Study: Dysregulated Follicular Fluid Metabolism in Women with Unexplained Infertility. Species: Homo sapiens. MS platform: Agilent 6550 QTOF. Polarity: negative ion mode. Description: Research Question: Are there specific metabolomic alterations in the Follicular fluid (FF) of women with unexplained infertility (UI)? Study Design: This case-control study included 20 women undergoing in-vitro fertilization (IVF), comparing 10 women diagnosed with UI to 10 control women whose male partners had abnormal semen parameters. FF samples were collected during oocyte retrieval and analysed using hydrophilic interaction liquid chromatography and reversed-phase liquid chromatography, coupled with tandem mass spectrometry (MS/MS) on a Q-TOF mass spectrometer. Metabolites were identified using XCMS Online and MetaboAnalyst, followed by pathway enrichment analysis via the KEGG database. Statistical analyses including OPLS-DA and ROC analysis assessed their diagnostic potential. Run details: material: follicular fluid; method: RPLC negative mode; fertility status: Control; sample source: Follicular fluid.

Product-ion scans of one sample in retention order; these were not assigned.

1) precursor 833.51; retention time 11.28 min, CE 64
- > 10 %: 152.99 241.00 255.23 256.23 279.23 280.23 281.24
- ≤ 10 %: 222.99 253.21 282.24

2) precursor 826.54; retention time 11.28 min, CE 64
- > 10 %: 168.04 255.23 256.23 279.23 280.23 281.24 303.22 305.24
- ≤ 10 %: 224.06 279.19

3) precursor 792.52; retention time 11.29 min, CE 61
- > 10 %: 168.04 255.23 279.23 280.23 281.24
- ≤ 10 %: 224.06 256.23 303.22 331.25

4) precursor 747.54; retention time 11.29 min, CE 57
- > 10 %: 168.04 255.22 281.24
- ≤ 10 %: 152.99 239.21 303.22 687.53

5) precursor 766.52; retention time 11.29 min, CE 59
- > 10 %: 140.01 152.99 255.22 256.23 279.22 280.23 281.24 283.26 303.22 305.23

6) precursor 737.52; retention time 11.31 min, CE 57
- > 10 %: 168.04 279.22
- ≤ 10 %: 152.99 169.04 281.24 687.54

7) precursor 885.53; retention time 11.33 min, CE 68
- > 10 %: 152.99 241.00 283.26 284.26 303.23
- ≤ 10 %: 223.00 242.01 259.02 304.23 305.24

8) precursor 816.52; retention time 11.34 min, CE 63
- > 10 %: 168.04 255.23 256.23 279.23 281.24 303.22 305.24
- ≤ 10 %: 224.06 259.24 304.23

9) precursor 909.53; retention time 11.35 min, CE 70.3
- > 10 %: 152.99 241.01 283.26 284.26
- ≤ 10 %: 223.00 281.24 282.24 297.03 327.22 329.24

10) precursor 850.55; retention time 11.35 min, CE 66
- > 10 %: 168.04 224.06 255.22 256.23 279.22 281.24 283.26 303.18 303.22 305.23

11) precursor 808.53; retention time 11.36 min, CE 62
- > 10 %: 152.99 182.01 241.00 255.23 256.23 259.24 279.23 283.26 284.26 303.23

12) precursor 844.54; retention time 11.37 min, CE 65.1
- > 10 %: 168.04 241.01 255.23 269.24 279.23 281.24 283.26 303.22 304.23 305.24

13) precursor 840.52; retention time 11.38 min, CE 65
- > 10 %: 168.04 224.06 255.23 256.23 279.22 281.24 283.25 303.22 305.24 329.24

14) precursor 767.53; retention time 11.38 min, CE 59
- > 10 %: 140.01 152.99 168.04 255.22 256.23 279.19 279.23 280.23 281.24 305.24

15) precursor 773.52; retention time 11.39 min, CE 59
- > 10 %: 152.99 168.04 253.21 255.23 279.22 281.24 282.24 283.25
- ≤ 10 %: 253.19 280.23

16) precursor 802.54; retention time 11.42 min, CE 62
- > 10 %: 255.23 279.23 280.23 281.24
- ≤ 10 %: 168.04 224.06 256.23 281.20 282.25

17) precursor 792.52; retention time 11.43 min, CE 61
- > 10 %: 168.04 255.23 279.23 280.23 281.24
- ≤ 10 %: 152.99 224.06 256.23 303.22

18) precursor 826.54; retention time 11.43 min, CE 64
- > 10 %: 168.04 255.22 256.23 279.22 280.23 281.24 303.23 304.23 305.24 306.24

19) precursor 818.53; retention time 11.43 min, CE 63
- > 10 %: 168.04 224.06 255.23 256.23 279.22 280.23 281.24 283.26 303.22 305.24

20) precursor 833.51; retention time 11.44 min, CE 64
- > 10 %: 152.99 223.00 241.00 253.21 255.23 256.23 279.23 281.24 282.24 283.26

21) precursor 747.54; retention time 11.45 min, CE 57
- > 10 %: 168.04 281.24
- ≤ 10 %: 169.04 255.23 282.24 303.22

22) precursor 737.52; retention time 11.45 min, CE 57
- > 10 %: 168.04 279.22
- ≤ 10 %: 116.66 687.52 687.54

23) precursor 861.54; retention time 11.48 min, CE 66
- > 10 %: 152.99 241.00 279.22 280.23 281.24 283.26 284.26
- ≤ 10 %: 222.99 242.01 282.24

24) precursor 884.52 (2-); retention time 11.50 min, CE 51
- > 10 %: 152.99 223.00 241.01 283.26 284.26 303.23 304.23 419.25
- ≤ 10 %: 305.24 581.30

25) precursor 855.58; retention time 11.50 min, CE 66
- > 10 %: 152.99 168.04 241.00 255.23 279.22 281.24 283.25 284.26 303.22 305.24

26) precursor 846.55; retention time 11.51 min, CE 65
- > 10 %: 152.99 168.04 241.00 255.23 279.23 281.24 283.26 284.26 303.22 305.24

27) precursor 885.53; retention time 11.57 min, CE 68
- > 10 %: 152.99 223.00 241.01 283.26 284.26 303.22 305.24
- ≤ 10 %: 242.01 259.24 304.22

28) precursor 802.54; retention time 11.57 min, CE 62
- > 10 %: 255.23 279.23 280.23 281.24
- ≤ 10 %: 168.04 224.05 256.22 282.25

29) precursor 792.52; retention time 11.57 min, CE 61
- > 10 %: 168.04 255.22 256.23 279.23 280.23 281.24
- ≤ 10 %: 224.06 280.20 282.25 303.22

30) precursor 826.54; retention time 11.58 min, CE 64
- > 10 %: 168.04 224.06 255.23 256.23 279.22 281.24 283.26 303.22 305.24 306.24

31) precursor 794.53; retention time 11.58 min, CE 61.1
- > 10 %: 168.04 255.22 256.23 279.22 280.23 281.24 282.24
- ≤ 10 %: 169.04 224.06 283.24

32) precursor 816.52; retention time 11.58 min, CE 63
- > 10 %: 168.04 224.06 255.23 256.23 279.23 281.24 283.26 303.22 305.24 306.24

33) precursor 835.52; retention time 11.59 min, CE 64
- > 10 %: 152.99 222.99 241.00 253.21 255.23 256.23 281.24 282.24 283.25 303.23

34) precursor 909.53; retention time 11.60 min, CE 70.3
- > 10 %: 152.99 223.00 241.01 283.26 284.26 329.24
- ≤ 10 %: 259.02 272.01 285.25 327.22

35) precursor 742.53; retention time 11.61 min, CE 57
- > 10 %: 168.04 255.23 256.23 279.23 280.23 281.24 282.24
- ≤ 10 %: 224.06 256.20 283.26

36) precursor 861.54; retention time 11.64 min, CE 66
- > 10 %: 152.99 241.01 279.23 280.23 281.24 282.24 283.26 284.26
- ≤ 10 %: 223.00 297.03

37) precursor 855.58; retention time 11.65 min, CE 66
- > 10 %: 168.04 241.00 255.22 281.24 283.26 284.26 303.22 304.23 305.24 306.25

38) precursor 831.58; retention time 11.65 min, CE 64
- > 10 %: 168.04 241.00 255.22 279.23 280.23 281.24 282.24 283.26 284.26
- ≤ 10 %: 152.99

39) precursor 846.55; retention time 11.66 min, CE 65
- > 10 %: 168.04 224.06 279.22 281.24 283.25 284.26 303.22 305.24 306.23 307.26

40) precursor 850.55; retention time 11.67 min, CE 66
- > 10 %: 152.99 168.04 224.06 255.23 279.22 281.24 283.26 303.22 305.24 329.24

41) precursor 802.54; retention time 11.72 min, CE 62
- > 10 %: 168.04 255.23 279.23 280.23 281.24 282.24
- ≤ 10 %: 152.99 224.06 256.23

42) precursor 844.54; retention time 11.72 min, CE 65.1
- > 10 %: 168.04 224.06 283.25 284.26 303.22 304.23 305.24 306.24
- ≤ 10 %: 255.23 331.25

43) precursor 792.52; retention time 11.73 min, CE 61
- > 10 %: 168.04 255.23 256.23 279.23 280.23 281.24 282.24
- ≤ 10 %: 152.99 224.06 280.19

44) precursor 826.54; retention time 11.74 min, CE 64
- > 10 %: 168.04 224.06 255.22 279.22 281.24 283.25 303.23 305.24
- ≤ 10 %: 256.23 306.24

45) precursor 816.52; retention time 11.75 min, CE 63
- > 10 %: 168.04 255.23 279.22 281.24 283.26 303.23 305.24
- ≤ 10 %: 224.06 269.24 306.24

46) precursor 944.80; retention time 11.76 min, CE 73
- > 10 %: 110.98 123.08 143.01 250.94 256.23 267.21 326.98 479.89 570.97 587.98

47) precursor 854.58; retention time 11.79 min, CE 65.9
- > 10 %: 168.04 283.26 284.26 303.22 305.24 306.24
- ≤ 10 %: 205.18 255.22 279.22 304.23

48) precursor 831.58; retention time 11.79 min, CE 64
- > 10 %: 152.99 168.04 279.23 280.23 281.24 282.24 283.26 284.26
- ≤ 10 %: 224.06 255.23

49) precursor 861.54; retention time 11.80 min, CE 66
- > 10 %: 152.99 241.00 279.23 281.24 282.24 283.26 284.26
- ≤ 10 %: 223.00 279.18 280.23

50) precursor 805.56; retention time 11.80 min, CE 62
- > 10 %: 168.04 255.22 256.23 279.23 281.24 282.24 283.26
- ≤ 10 %: 256.20 257.23 269.24

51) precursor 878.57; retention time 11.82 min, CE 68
- > 10 %: 168.04 224.06 283.25 284.26 285.25 329.24 331.25
- ≤ 10 %: 152.99 255.23 309.27

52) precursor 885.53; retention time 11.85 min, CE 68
- > 10 %: 152.99 222.99 241.00 283.26 284.26 303.22 305.24
- ≤ 10 %: 259.01 297.03 306.24

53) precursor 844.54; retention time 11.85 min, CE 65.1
- > 10 %: 168.04 224.06 279.23 281.24 283.25 284.26 303.22 305.24 306.25
- ≤ 10 %: 304.23

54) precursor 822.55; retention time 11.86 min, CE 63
- > 10 %: 168.04 224.06 279.22 280.23 281.24 282.25 283.26 284.26
- ≤ 10 %: 168.01 309.27

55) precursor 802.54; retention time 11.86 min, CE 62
- > 10 %: 168.04 255.23 279.22 280.23 281.24 282.24
- ≤ 10 %: 224.06 256.23

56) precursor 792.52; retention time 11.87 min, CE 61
- > 10 %: 168.04 255.22 256.23 279.22 280.23 281.24 282.24
- ≤ 10 %: 224.06 283.26 303.22

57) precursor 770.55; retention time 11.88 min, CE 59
- > 10 %: 168.04 255.22 256.23 279.22 280.23 281.24 282.24 283.26 284.26
- ≤ 10 %: 224.06

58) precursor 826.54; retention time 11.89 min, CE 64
- > 10 %: 168.04 255.22 279.22 281.24 283.26 305.24
- ≤ 10 %: 224.06 303.22 306.24 307.26

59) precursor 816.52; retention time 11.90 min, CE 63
- > 10 %: 168.04 255.22 279.22 281.24 283.25 305.24
- ≤ 10 %: 224.06 280.23 303.23 307.26

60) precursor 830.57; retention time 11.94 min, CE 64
- > 10 %: 168.04 279.22 280.23 281.24 283.26 284.26
- ≤ 10 %: 224.05 224.07 280.18 307.26
